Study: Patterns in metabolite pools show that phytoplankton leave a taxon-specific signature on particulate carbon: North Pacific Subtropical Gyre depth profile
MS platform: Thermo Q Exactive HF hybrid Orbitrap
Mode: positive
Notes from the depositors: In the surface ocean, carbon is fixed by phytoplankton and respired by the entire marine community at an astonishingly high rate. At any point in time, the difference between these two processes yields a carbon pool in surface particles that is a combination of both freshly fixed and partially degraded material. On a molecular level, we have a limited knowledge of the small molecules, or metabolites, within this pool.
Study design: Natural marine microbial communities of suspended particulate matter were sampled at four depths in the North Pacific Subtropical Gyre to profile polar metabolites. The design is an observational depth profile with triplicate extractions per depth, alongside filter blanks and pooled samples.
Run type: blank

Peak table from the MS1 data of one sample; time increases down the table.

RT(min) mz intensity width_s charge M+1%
1.44 143.034 1.1e5 2 - -
1.44 158.118 7.4e4 6 - -
1.44 115.039 7.0e4 10 - -
1.44 146.081 6.8e4 11 - -
1.44 137.071 6.5e4 8 - -
1.44 200.147 6.4e4 5 - -
1.44 164.082 5.6e4 9 - -
1.44 123.117 5.4e4 6 - -
1.44 149.082 5.1e4 10 - -
1.44 211.097 5.1e4 13 - -
1.45 319.137 1.5e5 5 - -
1.45 211.119 7.8e4 156 - -
1.45 287.113 6.1e4 8 - -
1.47 202.107 1.1e5 3 - -
1.48 169.109 9.0e4 188 - -
1.48 326.181 1.8e5 4 - -
1.48 155.093 1.7e5 186 - -
1.49 281.123 9.5e4 5 - -
1.50 298.150 8.9e4 10 - -
1.50 303.105 1.4e5 10 - -
1.51 110.522 2.3e5 4 - -
1.52 216.095 1.9e5 5 - -
1.52 224.186 7.4e4 2 - -
1.52 179.128 6.9e4 2 - -
1.52 243.087 6.0e4 11 - -
1.52 363.163 4.9e4 5 - -
1.52 238.165 1.0e5 3 - -
1.53 193.107 6.3e4 2 - -
1.54 252.144 4.9e4 3 - -
1.55 119.046 7.6e4 165 - -
1.55 208.575 5.5e4 19 - -
1.55 118.062 5.1e4 32 - -
1.55 158.093 3.2e5 43 - -
1.55 370.208 1.2e5 6 - -
1.55 170.129 8.3e4 172 - -
1.55 105.066 7.5e4 140 - -
1.56 176.103 8.7e4 157 - -
1.56 296.171 5.3e4 3 - -
1.56 310.186 4.5e5 3 1 14
1.56 300.166 4.3e5 3 1 12
1.56 153.049 2.7e5 3 - -
1.56 347.132 2.6e5 4 - -
1.56 328.197 2.2e5 4 - -
1.56 342.176 1.5e5 4 - -
1.56 307.139 1.4e5 4 - -
1.56 351.213 1.4e5 3 - -
1.56 173.562 8.6e4 3 - -
1.56 161.035 8.4e4 3 - -
1.56 298.186 7.6e4 3 - -
1.56 305.100 6.7e4 3 - -
1.56 321.116 6.6e4 2 - -
1.56 222.628 6.0e4 35 - -
1.56 102.533 5.2e4 27 - -
1.56 111.541 5.2e4 5 - -
1.56 356.209 4.9e4 2 - -
1.57 194.175 3.6e5 4 - -
1.57 344.192 2.4e5 8 - -
1.57 356.192 1.4e5 4 - -
1.57 205.107 6.6e4 4 - -
1.57 353.228 6.5e4 3 - -
1.57 148.019 5.5e4 94 - -
1.57 124.076 5.1e4 15 - -
1.57 136.062 4.8e5 1 - -
1.57 175.097 3.9e5 1 - -
1.57 212.150 3.1e5 1 - -
1.57 117.091 2.9e5 1 - -
1.57 131.107 2.6e5 1 - -
1.57 131.071 2.4e5 1 - -
1.57 161.081 2.1e5 4 - -
1.57 157.086 1.9e5 29 - -
1.57 166.144 1.9e5 2 - -
1.57 223.118 1.3e5 2 - -
1.57 171.102 1.2e5 29 - -
1.57 185.117 9.1e4 46 - -
1.57 271.227 8.8e4 168 - -
1.57 143.034 8.8e4 1 - -
1.57 214.064 8.6e4 19 - -
1.57 214.115 8.3e4 21 - -
1.57 173.117 7.2e4 13 - -
1.57 217.107 7.1e4 6 - -
1.57 145.086 6.7e4 4 - -
1.57 127.062 6.6e4 26 - -
1.57 167.070 6.2e4 54 - -
1.57 203.092 5.9e4 6 - -
1.57 158.118 5.8e4 2 - -
1.57 199.133 5.4e4 141 - -
1.57 115.039 5.2e4 6 - -
1.57 230.065 5.0e4 17 - -
1.59 187.119 6.1e4 153 - -
1.59 140.071 5.9e4 9 - -
1.59 342.213 5.4e4 3 - -
1.61 189.112 9.3e4 3 - -
1.61 207.029 8.2e4 6 - -
1.61 136.075 6.3e4 16 - -
1.61 305.157 1.6e5 3 - -
1.62 283.175 5.7e5 3 - -
1.62 328.233 4.8e5 3 1 17
1.62 123.092 6.3e4 27 - -
1.62 165.091 5.2e4 30 - -
1.62 282.191 2.7e5 4 - -
